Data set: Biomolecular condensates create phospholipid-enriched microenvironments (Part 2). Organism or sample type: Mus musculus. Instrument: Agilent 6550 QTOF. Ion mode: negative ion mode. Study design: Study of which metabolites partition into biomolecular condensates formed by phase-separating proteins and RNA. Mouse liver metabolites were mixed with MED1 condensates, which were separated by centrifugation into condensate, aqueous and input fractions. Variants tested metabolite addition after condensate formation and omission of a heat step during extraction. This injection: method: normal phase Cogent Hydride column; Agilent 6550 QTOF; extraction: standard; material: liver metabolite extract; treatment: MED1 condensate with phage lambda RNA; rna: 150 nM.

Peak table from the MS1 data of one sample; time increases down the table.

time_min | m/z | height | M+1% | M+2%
19.11 | 142.020 | 3.5e4 | - | -
19.14 | 123.013 | 3.1e4 | - | -
19.21 | 198.955 | 2.5e4 | - | -
19.24 | 357.029 | 3.2e4 | - | -
19.27 | 174.956 | 2.8e4 | - | -
19.34 | 145.540 | 3.4e4 | - | -
19.75 | 173.958 | 2.8e4 | - | -
19.75 | 194.906 | 2.7e4 | - | -
19.89 | 357.030 | 2.3e4 | - | -
19.92 | 174.956 | 2.6e4 | - | -
20.18 | 289.523 | 2.8e4 | - | -
20.50 | 289.447 | 3.4e4 | - | -
20.50 | 156.003 | 2.5e4 | - | -
20.50 | 454.888 | 2.4e4 | - | -
20.57 | 491.045 | 3.2e4 | - | -
20.63 | 473.035 | 4.1e4 | - | -
20.85 | 562.858 | 2.5e4 | - | -
20.93 | 340.001 | 2.5e4 | - | -
21.01 | 156.003 | 2.5e4 | - | -
21.38 | 145.540 | 2.6e4 | - | -
21.67 | 194.906 | 3.0e4 | - | -
21.72 | 232.980 | 2.4e4 | - | -
22.75 | 546.847 | 2.1e4 | - | -
22.77 | 544.356 | 1.3e4 | - | -
22.78 | 647.826 | 3.1e4 | - | -
22.78 | 563.858 | 2.7e4 | - | -
22.78 | 353.910 | 2.2e4 | - | -
22.78 | 397.918 | 1.3e4 | - | -
22.80 | 427.383 | 2.1e4 | - | -
22.80 | 501.880 | 1.8e4 | - | -
22.80 | 553.863 | 1.7e4 | - | -
22.81 | 449.897 | 1.5e4 | - | -
22.81 | 491.870 | 1.2e4 | - | -
22.83 | 545.848 | 3.5e4 | - | -
22.83 | 518.852 | 1.5e4 | - | -
22.83 | 374.899 | 1.1e4 | - | -
22.83 | 661.839 | 1.1e4 | - | -
22.85 | 487.878 | 2.7e4 | - | -
22.85 | 278.929 | 2.3e4 | - | -
22.85 | 418.878 | 1.3e4 | - | -
22.85 | 673.824 | 9.9e3 | - | -
22.86 | 396.867 | 4.6e4 | - | -
22.86 | 665.835 | 3.8e4 | - | -
22.86 | 500.889 | 3.0e4 | - | -
22.86 | 294.890 | 2.8e4 | - | -
22.86 | 375.904 | 2.0e4 | - | -
22.86 | 553.361 | 1.7e4 | - | -
22.86 | 306.909 | 1.7e4 | - | -
22.86 | 375.396 | 1.5e4 | - | -
22.86 | 752.800 | 1.4e4 | - | -
22.86 | 646.830 | 1.3e4 | - | -
22.86 | 388.394 | 9.6e3 | - | -
22.86 | 571.847 | 9.5e3 | - | -
22.88 | 232.980 | 3.4e4 | - | -
22.88 | 796.803 | 3.1e4 | - | -
22.88 | 376.910 | 2.7e4 | - | -
22.88 | 770.806 | 2.2e4 | - | -
22.88 | 576.873 | 2.1e4 | 46 | -
22.88 | 277.932 | 1.9e4 | - | -
22.88 | 285.961 | 1.9e4 | - | -
22.88 | 709.835 | 1.8e4 | - | -
22.88 | 542.902 | 1.6e4 | - | -
22.88 | 542.855 | 1.6e4 | - | -
22.88 | 449.387 | 1.5e4 | - | -
22.88 | 428.382 | 1.5e4 | - | -
22.88 | 465.873 | 1.5e4 | - | -
22.88 | 468.903 | 1.4e4 | - | -
22.88 | 657.837 | 1.3e4 | - | -
22.88 | 899.778 | 1.3e4 | - | -
22.88 | 604.351 | 1.0e4 | - | -
22.88 | 696.825 | 9.9e3 | - | -
22.88 | 500.376 | 8.7e3 | - | -
22.88 | 470.367 | 8.7e3 | - | -
22.88 | 354.907 | 8.6e3 | - | -
22.88 | 873.782 | 7.9e3 | - | -
22.90 | 512.910 | 2.5e4 | - | -
22.90 | 306.962 | 2.4e4 | - | -
22.90 | 591.852 | 2.0e4 | - | -
22.90 | 575.874 | 1.5e4 | - | -
22.90 | 410.884 | 1.5e4 | - | -
22.90 | 370.869 | 1.4e4 | - | -
22.90 | 478.872 | 1.4e4 | - | -
22.90 | 418.378 | 1.2e4 | - | -
22.90 | 450.385 | 1.1e4 | - | -
22.90 | 582.848 | 1.0e4 | 96 | -
22.90 | 622.830 | 9.1e3 | - | -
22.90 | 901.776 | 8.7e3 | - | -
22.90 | 772.805 | 8.6e3 | - | -
22.90 | 390.934 | 7.5e3 | - | -
22.91 | 378.913 | 4.4e4 | - | -
22.91 | 260.956 | 4.4e4 | - | -
22.91 | 312.903 | 2.3e4 | - | -
22.91 | 466.870 | 2.2e4 | - | -
22.91 | 496.902 | 1.8e4 | - | -
22.91 | 552.863 | 1.6e4 | - | -
22.91 | 650.824 | 1.4e4 | - | -
22.91 | 814.810 | 1.3e4 | - | -
22.91 | 443.873 | 1.2e4 | - | -
22.91 | 809.818 | 1.2e4 | - | -
22.91 | 353.393 | 1.0e4 | - | -
22.91 | 156.946 | 8.0e3 | - | -
22.93 | 561.861 | 4.6e4 | - | -
22.93 | 601.872 | 4.0e4 | - | -
22.93 | 365.930 | 3.8e4 | - | -
22.93 | 361.899 | 3.2e4 | - | -
22.93 | 188.972 | 2.4e4 | - | -
22.93 | 605.861 | 2.4e4 | - | -
22.93 | 318.889 | 2.2e4 | - | -
22.93 | 649.823 | 2.0e4 | - | -
22.93 | 797.802 | 2.0e4 | 77 | -
22.93 | 381.977 | 1.9e4 | - | -
22.93 | 708.836 | 1.7e4 | - | -
22.93 | 438.882 | 1.6e4 | - | -
22.93 | 557.865 | 1.6e4 | - | -
22.93 | 600.874 | 1.5e4 | - | -
22.93 | 397.867 | 1.5e4 | - | -
22.93 | 426.885 | 1.4e4 | - | -
22.93 | 448.891 | 1.3e4 | - | -
22.93 | 426.908 | 1.3e4 | - | -
22.93 | 585.862 | 1.2e4 | - | -
22.93 | 552.363 | 9.8e3 | - | -
22.93 | 565.858 | 9.7e3 | - | -
22.93 | 560.368 | 8.9e3 | - | -
22.93 | 551.863 | 8.8e3 | - | -
22.93 | 545.357 | 8.7e3 | - | -
22.93 | 898.780 | 8.4e3 | - | -
22.93 | 517.858 | 8.3e3 | - | -
22.93 | 417.881 | 7.3e3 | - | -
22.95 | 666.832 | 3.9e4 | - | -
22.95 | 693.828 | 3.8e4 | 68 | 39
22.95 | 690.834 | 3.1e4 | - | -
22.95 | 560.864 | 2.4e4 | - | -
22.95 | 363.897 | 2.0e4 | - | -
22.95 | 605.348 | 1.6e4 | - | -
22.95 | 813.811 | 1.5e4 | - | -
22.95 | 397.911 | 1.3e4 | - | -
22.95 | 554.360 | 1.3e4 | - | -
22.95 | 480.369 | 1.2e4 | - | -
22.95 | 612.855 | 1.2e4 | - | -
22.95 | 414.879 | 1.1e4 | - | -
22.95 | 606.348 | 1.1e4 | - | -
22.95 | 704.846 | 1.1e4 | - | -
22.95 | 811.813 | 1.0e4 | - | -
22.95 | 784.818 | 8.7e3 | - | -
22.95 | 397.399 | 8.3e3 | - | -
22.95 | 584.853 | 8.1e3 | - | -
22.95 | 634.842 | 8.0e3 | - | -
22.95 | 761.310 | 7.8e3 | - | -
22.95 | 724.844 | 6.6e3 | - | -
22.96 | 247.941 | 3.7e4 | - | -
22.96 | 304.927 | 2.4e4 | - | -
22.96 | 558.863 | 2.4e4 | - | -
22.96 | 437.932 | 2.0e4 | - | -
22.96 | 769.809 | 2.0e4 | - | -
22.96 | 425.912 | 1.8e4 | - | -
22.96 | 794.807 | 1.8e4 | - | -
22.96 | 668.830 | 1.5e4 | - | -
22.96 | 488.876 | 1.5e4 | - | -
22.96 | 815.809 | 7.8e3 | - | -
22.96 | 648.331 | 7.6e3 | - | -
22.96 | 621.833 | 6.8e3 | - | -
22.98 | 363.933 | 3.5e4 | - | -
22.98 | 795.805 | 3.4e4 | - | -
22.98 | 293.892 | 3.3e4 | - | -
22.98 | 248.939 | 3.3e4 | - | -
22.98 | 564.856 | 1.9e4 | - | -
22.98 | 614.852 | 1.8e4 | - | -
22.98 | 288.951 | 1.8e4 | - | -
22.98 | 570.845 | 1.7e4 | - | -
22.98 | 440.382 | 1.7e4 | - | -
22.98 | 395.871 | 1.6e4 | - | -
22.98 | 384.902 | 1.3e4 | - | -
22.98 | 376.395 | 1.1e4 | - | -
22.98 | 513.909 | 1.1e4 | - | -
22.98 | 607.862 | 1.1e4 | - | -
22.98 | 421.919 | 8.8e3 | - | -
22.98 | 436.887 | 8.2e3 | - | -
22.98 | 699.820 | 7.6e3 | - | -
22.98 | 578.867 | 7.4e3 | - | -
22.98 | 199.955 | 7.2e3 | - | -
23.00 | 648.823 | 3.7e4 | - | -
23.00 | 275.936 | 2.9e4 | - | -
23.00 | 311.903 | 2.4e4 | - | -
23.00 | 427.883 | 2.3e4 | 42 | -
23.00 | 705.845 | 2.0e4 | - | -
23.00 | 664.837 | 2.0e4 | - | -
23.00 | 501.374 | 1.8e4 | - | -
23.00 | 509.879 | 1.8e4 | - | -
23.00 | 479.370 | 1.7e4 | - | -
23.00 | 287.955 | 1.7e4 | - | -
23.00 | 511.913 | 1.7e4 | - | -
23.00 | 407.903 | 1.6e4 | - | -
23.00 | 680.846 | 1.5e4 | - | -
23.00 | 291.948 | 1.5e4 | - | -
23.00 | 771.806 | 1.2e4 | - | -
23.00 | 324.918 | 1.2e4 | - | -
23.00 | 900.777 | 1.2e4 | - | -
23.00 | 595.845 | 1.1e4 | 90 | -
23.00 | 155.948 | 1.1e4 | - | -
23.00 | 717.827 | 9.7e3 | - | -
